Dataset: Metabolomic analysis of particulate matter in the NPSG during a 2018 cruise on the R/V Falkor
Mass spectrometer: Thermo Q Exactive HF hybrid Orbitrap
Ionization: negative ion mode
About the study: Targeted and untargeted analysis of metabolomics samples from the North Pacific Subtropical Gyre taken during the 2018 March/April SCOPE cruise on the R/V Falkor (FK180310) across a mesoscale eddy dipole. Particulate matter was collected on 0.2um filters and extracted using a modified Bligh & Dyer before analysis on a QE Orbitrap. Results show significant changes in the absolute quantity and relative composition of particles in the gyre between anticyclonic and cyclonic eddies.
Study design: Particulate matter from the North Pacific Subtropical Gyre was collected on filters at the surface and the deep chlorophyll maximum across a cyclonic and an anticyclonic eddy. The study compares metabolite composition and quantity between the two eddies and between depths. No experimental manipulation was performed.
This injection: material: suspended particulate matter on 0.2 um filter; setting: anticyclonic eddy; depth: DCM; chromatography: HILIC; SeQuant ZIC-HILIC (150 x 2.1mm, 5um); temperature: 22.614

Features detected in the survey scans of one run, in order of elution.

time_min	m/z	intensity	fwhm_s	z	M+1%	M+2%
14.29	136.051	5.8e5	6	-	-	-
14.29	134.035	5.3e5	5	-	-	-
14.29	61.002	5.0e5	9	-	-	-
14.29	131.035	4.9e5	6	-	-	-
14.29	163.062	4.8e5	6	-	-	-
14.29	65.997	4.6e5	9	-	-	-
14.29	81.045	4.4e5	6	-	-	-
14.29	108.019	4.2e5	5	-	-	-
14.29	82.040	4.1e5	6	-	-	-
14.29	123.055	3.8e5	8	-	-	-
14.29	107.024	3.7e5	7	-	-	-
14.29	95.024	3.5e5	11	-	-	-
14.29	157.051	3.0e5	5	-	-	-
14.29	110.035	3.0e5	9	-	-	-
14.29	189.078	2.9e5	5	-	-	-
14.29	121.040	2.8e5	9	-	-	-
14.29	187.062	2.8e5	7	-	-	-
14.29	138.066	2.8e5	9	-	-	-
14.29	124.051	2.6e5	6	-	-	-
14.29	149.046	2.6e5	6	-	-	-
14.29	111.019	2.2e5	6	-	-	-
14.29	97.040	2.0e5	19	-	-	-
14.29	69.008	1.9e5	10	-	-	-
14.29	134.071	1.8e5	8	-	-	-
14.29	202.073	1.7e5	19	-	-	-
14.29	94.004	1.5e5	6	-	-	-
14.29	140.045	1.4e5	9	-	-	-
14.29	184.062	1.3e5	5	-	-	-
14.29	155.071	1.3e5	15	-	-	-
14.29	201.113	1.1e5	45	-	-	-
14.29	113.023	9.7e4	24	-	-	-
14.31	60.869	6.4e5	16	-	-	-
14.32	190.073	1.2e5	4	-	-	-
14.32	83.049	1.1e5	14	-	-	-
14.32	164.046	1.1e5	6	-	-	-
14.32	110.024	9.2e4	12	-	-	-
14.34	219.087	1.2e5	64	-	-	-
14.35	60.957	1.7e5	5	-	-	-
14.37	125.899	2.1e5	13	-	-	-
14.37	259.119	1.8e5	37	-	-	-
14.38	133.040	1.7e5	32	-	-	-
14.38	289.130	1.6e5	44	-	-	-
14.38	96.976	1.3e5	20	-	-	-
14.38	100.003	9.1e4	5	-	-	-
14.38	72.008	8.2e4	15	-	-	-
14.40	60.967	4.6e5	7	-	-	-
14.40	166.054	1.4e5	41	-	-	-
14.41	185.118	1.0e5	9	-	-	-
14.41	169.086	8.1e4	17	-	-	-
14.43	273.135	1.0e5	18	-	-	-
14.44	237.871	8.7e4	8	-	-	-
14.46	331.000	1.4e5	21	-	-	-
14.46	80.011	1.1e5	17	-	-	-
14.46	135.055	9.6e4	6	-	-	-
14.47	333.156	9.7e4	11	-	-	-
14.49	131.035	4.8e5	5	-	-	-
14.49	269.212	1.0e5	6	-	-	-
14.50	138.937	2.0e5	17	-	-	-
14.50	61.010	1.5e5	15	-	-	-
14.50	111.044	1.3e5	17	-	-	-
14.50	183.067	1.1e5	14	-	-	-
14.50	60.016	1.0e5	11	-	-	-
14.52	61.002	4.2e5	6	-	-	-
14.52	80.916	4.0e5	163	-	-	-
14.54	116.927	3.8e5	47	-	-	-
14.54	76.969	2.7e5	93	-	-	-
14.54	240.871	1.2e5	19	-	-	-
14.58	71.013	1.2e5	32	-	-	-
14.60	162.067	3.6e5	14	-	-	-
14.60	160.062	9.1e4	10	-	-	-
14.60	192.972	9.1e4	6	-	-	-
14.61	163.062	6.1e5	9	-	-	-
14.61	134.035	5.7e5	9	-	-	-
14.61	131.035	4.7e5	5	-	-	-
14.61	157.051	4.2e5	5	-	-	-
14.61	133.051	3.5e5	9	-	-	-
14.61	146.071	1.7e5	10	-	-	-
14.61	117.055	1.1e5	48	-	-	-
14.63	122.035	6.9e5	5	-	-	-
14.63	80.964	5.8e5	39	-	-	-
14.63	107.024	4.4e5	11	-	-	-
14.63	95.024	3.9e5	16	-	-	-
14.63	93.008	3.6e5	7	-	-	-
14.63	108.019	3.5e5	6	-	-	-
14.63	138.066	3.3e5	10	-	-	-
14.63	149.046	3.1e5	7	-	-	-
14.63	177.077	3.0e5	8	-	-	-
14.63	99.019	2.7e5	8	-	-	-
14.63	97.040	2.0e5	31	-	-	-
14.63	69.008	1.9e5	6	-	-	-
14.63	152.046	1.8e5	9	-	-	-
14.63	96.056	1.7e5	11	-	-	-
14.63	134.071	1.6e5	8	-	-	-
14.63	184.062	1.5e5	8	-	-	-
14.63	94.029	1.5e5	16	-	-	-
14.63	178.062	1.4e5	10	-	-	-
14.63	560.876	1.4e5	16	-	-	-
14.63	172.062	1.4e5	17	-	-	-
14.63	149.994	1.3e5	76	-	-	-
14.63	72.992	1.2e5	44	-	-	-
14.63	138.030	1.2e5	7	-	-	-
14.63	72.008	1.2e5	15	-	-	-
14.63	150.959	1.1e5	37	-	-	-
14.63	191.093	9.2e4	11	-	-	-
14.64	84.008	1.6e5	60	-	-	-
14.64	237.124	1.0e5	11	-	-	-
14.66	61.027	2.3e5	30	-	-	-
14.66	226.054	1.0e5	9	-	-	-
14.69	244.985	1.2e5	5	-	-	-
14.70	60.870	5.5e5	6	-	-	-
14.70	113.060	1.0e5	15	-	-	-
14.72	115.075	4.8e5	208	-	-	-
14.72	112.998	1.4e5	28	-	-	-
14.72	190.073	9.5e4	6	-	-	-
14.73	227.331	1.8e5	35	-	-	-
14.75	61.001	5.2e5	6	-	-	-
14.75	214.071	3.3e5	69	-	-	-
14.76	115.003	1.3e5	15	-	-	-
14.78	138.937	2.1e5	14	-	-	-
14.78	97.065	1.4e5	25	-	-	-
14.78	117.003	1.4e5	37	-	-	-
14.78	201.113	8.9e4	10	-	-	-
14.80	61.008	1.6e5	26	-	-	-
14.81	146.071	1.6e5	7	-	-	-
14.81	60.978	1.1e5	10	-	-	-
14.81	140.045	1.1e5	6	-	-	-
14.81	149.962	1.1e5	20	-	-	-
14.81	194.906	8.1e4	6	-	-	-
14.84	80.011	1.1e5	15	-	-	-
14.86	60.869	4.9e5	6	-	-	-
14.86	61.036	1.9e5	13	-	-	-
14.86	160.051	1.7e5	18	-	-	-
14.86	146.035	1.5e5	24	-	-	-
14.86	202.073	1.3e5	9	-	-	-
14.86	216.089	1.2e5	12	-	-	-
14.86	135.055	9.3e4	9	-	-	-
14.87	116.927	4.0e5	31	-	-	-
14.89	185.118	9.7e4	15	-	-	-
14.89	273.135	9.3e4	11	-	-	-
14.89	110.043	9.3e4	5	-	-	-
14.90	192.972	1.1e5	6	-	-	-
14.92	83.049	1.1e5	29	-	-	-
14.93	60.869	6.0e5	7	-	-	-
14.93	107.024	3.3e5	6	-	-	-
14.93	134.960	1.5e5	16	-	-	-
14.93	127.896	9.8e4	17	-	-	-
14.95	131.035	4.4e5	16	-	-	-
14.95	157.051	3.3e5	7	-	-	-
14.95	60.974	1.7e5	28	-	-	-
14.95	172.062	1.3e5	7	-	-	-
14.95	158.007	1.0e5	44	-	-	-
14.96	61.005	1.5e5	10	-	-	-
14.96	185.154	1.4e5	11	-	-	-
14.98	61.027	2.6e5	25	-	-	-
15.01	149.962	1.1e5	5	-	-	-
15.01	155.071	1.1e5	27	-	-	-
15.01	113.023	1.0e5	15	-	-	-
15.04	60.016	1.5e5	22	-	-	-
15.04	133.059	8.4e4	9	-	-	-
15.05	64.000	1.4e5	16	-	-	-
15.05	80.011	1.0e5	8	-	-	-
15.07	157.015	1.7e5	34	-	-	-
15.07	191.056	1.2e5	47	-	-	-
15.07	192.972	1.1e5	15	-	-	-
15.08	122.035	6.0e5	4	-	-	-
15.08	134.035	5.9e5	5	-	-	-
15.08	105.045	5.8e5	5	-	-	-
15.08	130.040	5.5e5	4	-	-	-
15.08	118.040	4.4e5	5	-	-	-
15.08	189.078	4.0e5	4	-	-	-
15.08	133.051	3.7e5	5	-	-	-
15.08	121.040	3.0e5	12	-	-	-
15.08	201.077	2.2e5	5	-	-	-
15.08	119.024	2.0e5	26	-	-	-
15.08	144.056	2.0e5	9	-	-	-
15.08	133.040	1.8e5	12	-	-	-
15.08	228.089	1.6e5	8	-	-	-
15.08	138.019	1.2e5	46	-	-	-
15.08	94.029	1.1e5	14	-	-	-
15.08	201.113	1.0e5	13	-	-	-
15.10	61.010	1.9e5	8	-	-	-
15.11	60.980	1.2e5	4	-	-	-
15.11	185.118	9.4e4	7	-	-	-
15.13	61.017	2.9e5	16	-	-	-
15.13	227.330	1.3e5	16	-	-	-
15.13	225.089	1.1e5	10	-	-	-
15.15	60.870	5.3e5	9	-	-	-
15.16	131.035	5.4e5	5	-	-	-
15.16	148.051	5.1e5	7	-	-	-
15.16	157.051	4.6e5	4	-	-	-
15.16	122.035	4.3e5	6	-	-	-
15.16	147.067	3.2e5	8	-	-	-
15.16	186.078	3.1e5	4	-	-	-
15.16	125.899	2.1e5	16	-	-	-
15.16	227.332	1.8e5	36	-	-	-
15.16	68.995	1.8e5	16	-	-	-
15.16	190.073	1.7e5	21	-	-	-
15.16	216.089	1.7e5	9	-	-	-
15.16	110.043	9.9e4	5	-	-	-
15.18	100.039	1.0e5	26	-	-	-
